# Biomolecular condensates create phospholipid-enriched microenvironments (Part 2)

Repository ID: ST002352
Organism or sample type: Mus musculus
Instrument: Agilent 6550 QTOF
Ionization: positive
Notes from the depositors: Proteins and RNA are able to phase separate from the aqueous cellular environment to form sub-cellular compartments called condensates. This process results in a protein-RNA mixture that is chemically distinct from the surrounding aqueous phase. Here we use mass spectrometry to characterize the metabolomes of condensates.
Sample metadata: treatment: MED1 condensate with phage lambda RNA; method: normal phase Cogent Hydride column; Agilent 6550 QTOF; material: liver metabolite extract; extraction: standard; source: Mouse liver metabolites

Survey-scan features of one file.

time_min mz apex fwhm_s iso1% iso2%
8.88 1136.6 9.5e3 8 - -
8.88 1042.7 7.5e3 4 - -
8.88 1120.6 6.1e3 4 - -
8.89 882.5 2.9e4 13 53 -
8.89 297.1 2.1e4 8 - -
8.89 301.2 7.5e3 5 - -
8.91 343.3 1.9e4 10 - -
8.91 844.5 1.6e4 9 58 -
8.91 864.6 1.2e4 4 - -
8.91 341.3 7.0e3 5 - -
8.93 796.6 3.2e4 12 49 -
8.93 794.6 2.2e4 10 48 -
8.93 802.5 8.9e3 8 - -
8.93 370.3 5.7e3 5 - -
8.94 792.6 2.0e4 9 52 -
8.94 696.4 9.3e3 12 - -
8.94 195.1 6.5e3 7 - -
8.96 470.1 2.2e4 7 - -
8.96 794.6 2.2e4 12 48 -
8.96 261.1 8.1e3 8 - -
8.96 194.1 7.9e3 7 - -
8.96 1112.6 7.7e3 4 - -
8.98 384.1 1.3e4 6 - -
8.98 199.2 9.0e3 13 - -
8.99 768.6 2.1e4 10 54 -
8.99 890.6 1.9e4 16 50 -
8.99 124.1 1.4e4 24 - -
8.99 769.6 1.1e4 6 - -
8.99 367.2 1.0e4 7 - -
8.99 301.2 8.6e3 14 - -
8.99 243.2 8.2e3 17 - -
9.01 798.6 1.3e4 19 - -
9.01 291.1 1.2e4 5 - -
9.01 297.2 9.7e3 20 - -
9.01 152.1 8.9e3 19 - -
9.01 358.2 8.1e3 6 - -
9.03 206.1 1.8e4 14 - -
9.03 208.2 9.3e3 5 - -
9.03 283.2 8.4e3 15 - -
9.03 233.1 8.3e3 8 - -
